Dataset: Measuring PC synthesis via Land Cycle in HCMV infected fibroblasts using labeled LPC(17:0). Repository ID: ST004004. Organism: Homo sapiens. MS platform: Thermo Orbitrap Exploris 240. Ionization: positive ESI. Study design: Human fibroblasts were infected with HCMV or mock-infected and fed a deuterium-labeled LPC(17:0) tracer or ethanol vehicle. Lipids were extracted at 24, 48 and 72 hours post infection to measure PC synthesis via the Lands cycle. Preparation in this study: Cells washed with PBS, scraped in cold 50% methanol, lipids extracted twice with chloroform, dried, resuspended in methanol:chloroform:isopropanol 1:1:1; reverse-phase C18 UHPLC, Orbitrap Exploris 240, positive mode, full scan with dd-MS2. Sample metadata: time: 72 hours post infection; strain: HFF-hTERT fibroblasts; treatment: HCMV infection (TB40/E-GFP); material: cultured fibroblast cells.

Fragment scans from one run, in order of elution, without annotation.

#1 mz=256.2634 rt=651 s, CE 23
mz = 256.1856 256.2631
RA = 7 999

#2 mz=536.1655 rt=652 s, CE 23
mz = 65.9821 112.0650 219.2113 267.3023 281.0507 299.0616 381.1072 395.9148 404.7858 415.0364 458.8966 503.1096
RA = 203 211 250 310 283 999 301 226 285 357 265 409

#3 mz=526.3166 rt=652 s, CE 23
mz = 56.9210 143.1225 237.1971 297.7702 327.2026 441.2246
RA = 626 620 665 630 999 981

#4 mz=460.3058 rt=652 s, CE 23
mz = 81.0801 114.1073 137.9793 202.0656 364.6922
RA = 688 531 695 999 539

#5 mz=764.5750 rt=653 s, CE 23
mz = 102.1276 103.1311 132.0237 135.8468 140.0966 172.9328 184.0733 188.2388 529.5956 537.7307 664.4609
RA = 245 43 24 24 30 22 999 28 22 25 39

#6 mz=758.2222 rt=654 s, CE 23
mz = 141.0457 141.8475 149.0450 167.0553 184.0733 202.0129 221.0845 225.0431 229.8385 239.0948 281.0505 295.1029 299.0617 327.1092 341.0201 355.0698 359.0289 415.0365 429.0886 503.1068 557.8851 758.2260
RA = 39 34 102 104 256 44 138 83 48 211 280 94 999 37 97 440 384 397 613 458 38 64

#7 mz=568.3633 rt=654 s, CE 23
mz = 67.9415 67.9850 82.0443 108.8537 128.0734 132.9297 135.8885 153.9599 206.8923 235.2881 263.1957 267.8998 289.3084 298.0942 302.7768 368.0512 435.3722 483.2704 487.4103 506.4241
RA = 673 737 720 728 652 743 654 741 746 741 757 999 727 770 731 690 700 979 839 768

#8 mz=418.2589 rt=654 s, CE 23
mz = 55.6340 56.1805 59.3182 63.5038 71.2829 76.5340 82.4044 90.2514 100.9146 153.7811 243.5480 245.3960
RA = 984 898 903 831 945 935 999 840 942 932 932 866

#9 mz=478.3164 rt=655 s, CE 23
mz = 67.0282 80.0464 82.1027 116.1564 160.1040 256.7169 290.2201 385.1224 398.0609
RA = 871 999 957 971 898 977 937 927 845

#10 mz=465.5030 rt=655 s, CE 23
mz = 50.9931 57.0699 83.0857 85.1011 97.1010 111.1163 134.1638 158.0928 257.8320 286.7646 454.2434 465.5026
RA = 11 12 18 17 22 12 10 10 12 11 13 999

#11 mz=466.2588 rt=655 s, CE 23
mz = 57.0700 70.9226 77.1124 80.0061 97.1012 185.1871 268.9352 296.2484 381.4381 426.4785 450.7099
RA = 533 430 519 481 999 415 430 500 498 481 460

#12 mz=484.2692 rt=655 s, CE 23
mz = 89.0598 107.9670 116.8905 119.0779 133.0855 199.8811 225.9854 398.8395 399.1782 436.0333 467.3591 467.8873 484.2751
RA = 109 92 68 81 104 64 75 64 192 61 85 85 999

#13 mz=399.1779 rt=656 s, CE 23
mz = 116.1068 134.1175 380.3535 381.3561 399.1777
RA = 14 17 12 10 999

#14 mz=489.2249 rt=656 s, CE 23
mz = 65.0699 69.9550 73.0215 211.9560 336.0400 377.1878 433.2505 489.2252
RA = 12 12 13 15 12 24 38 999

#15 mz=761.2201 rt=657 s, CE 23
mz = 184.0732 284.0497 299.0618 300.0621 301.0574 302.0609 359.0298 360.0290 418.0351 431.0870 432.0871 504.1077 506.1011 573.8181
RA = 999 38 69 60 32 48 49 48 42 40 57 43 48 34

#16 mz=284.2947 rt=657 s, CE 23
mz = 284.2946
RA = 999

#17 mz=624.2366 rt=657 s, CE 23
mz = 162.2077 199.1201 209.9962 221.0844 271.1571 297.1601 299.7887 443.3270 470.7917
RA = 815 831 999 923 987 779 831 959 838

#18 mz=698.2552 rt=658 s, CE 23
mz = 102.1278 185.0598 221.0844 239.0947 258.3109 295.1039 299.0638 369.1228 397.3319 405.4051 425.3628 453.3918 481.4223 509.4574 537.4883 603.8770
RA = 999 159 339 511 206 480 191 370 491 152 266 171 164 728 379 171

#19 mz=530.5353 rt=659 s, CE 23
mz = 106.1026 116.0197 149.9699 159.8618 266.1751 318.8473 354.8130 369.2996 530.5349
RA = 62 68 58 61 172 70 73 185 999

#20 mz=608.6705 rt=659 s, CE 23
mz = 64.9660 69.8862 96.9047 147.8297 296.8099 298.3724 496.2688 518.2867 524.2670 552.3302
RA = 374 344 359 329 335 359 999 347 350 994

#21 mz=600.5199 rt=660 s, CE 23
mz = 78.9948 83.8661 85.8639 89.0598 140.0253 181.0386 300.0705 415.2532
RA = 655 848 800 723 731 777 864 999

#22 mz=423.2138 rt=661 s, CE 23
mz = 50.0407 50.9047 51.9611 60.0454 126.9706 133.0857 142.9247 230.7947 423.2141
RA = 17 14 13 13 17 17 14 13 999

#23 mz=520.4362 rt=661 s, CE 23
mz = 62.8988 86.0601 94.0791 133.8896 269.9080 288.7254 288.7457 366.3323 375.0280 426.9433 450.8542 455.9997 481.3167
RA = 846 883 995 999 882 937 930 806 809 928 723 747 842

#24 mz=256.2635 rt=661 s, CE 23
mz = 256.1858 256.2631
RA = 7 999

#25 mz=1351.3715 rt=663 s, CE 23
mz = 149.0453 152.1410 180.7832 221.0846 225.0434 239.0953 256.1033 281.0512 282.0537 285.0087 295.1015 299.0618 309.2123 341.0188 355.0697 356.0714 357.0678 359.0298 360.0312 415.0372 429.0882 431.0897 503.1049
RA = 166 90 123 400 199 405 90 367 110 112 95 493 106 104 999 294 181 229 150 193 539 165 129

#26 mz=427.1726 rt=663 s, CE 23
mz = 92.9432 114.0998 427.1723
RA = 22 22 999

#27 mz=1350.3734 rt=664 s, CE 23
mz = 149.0447 151.1252 152.9036 221.0842 225.0426 239.0946 281.0518 294.8247 295.1031 299.0615 341.0166 355.0694 359.0282 369.1229 415.0378 429.0886 438.3126 537.2742 971.2398
RA = 188 72 88 315 184 429 207 75 211 505 157 999 221 120 174 696 86 100 78

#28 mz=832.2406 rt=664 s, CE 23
mz = 102.1276 141.8908 184.0734 202.0890 213.9756 221.0855 239.0955 281.0515 299.0624 355.0695 415.0350 429.0898 462.7034 503.1099 628.6417
RA = 64 63 77 121 58 105 168 145 306 999 107 167 64 78 65

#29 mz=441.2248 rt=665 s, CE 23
mz = 63.0590 82.0649 98.9850 181.8505 275.3202 346.2630 441.2242
RA = 7 6 6 7 7 7 999

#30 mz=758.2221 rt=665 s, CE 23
mz = 91.0572 103.9060 103.9109 149.0450 167.0554 184.0732 219.7780 221.0840 225.0429 239.0953 281.0510 295.1039 299.0615 341.0195 355.0700 359.0293 369.1227 381.3354 415.0357 415.0662 429.0884 491.5046 494.3360 503.1073 539.3148 563.0780 601.4889 758.2211
RA = 38 46 41 129 72 303 37 179 70 193 333 69 999 82 404 344 51 75 425 52 627 36 34 537 38 34 38 65
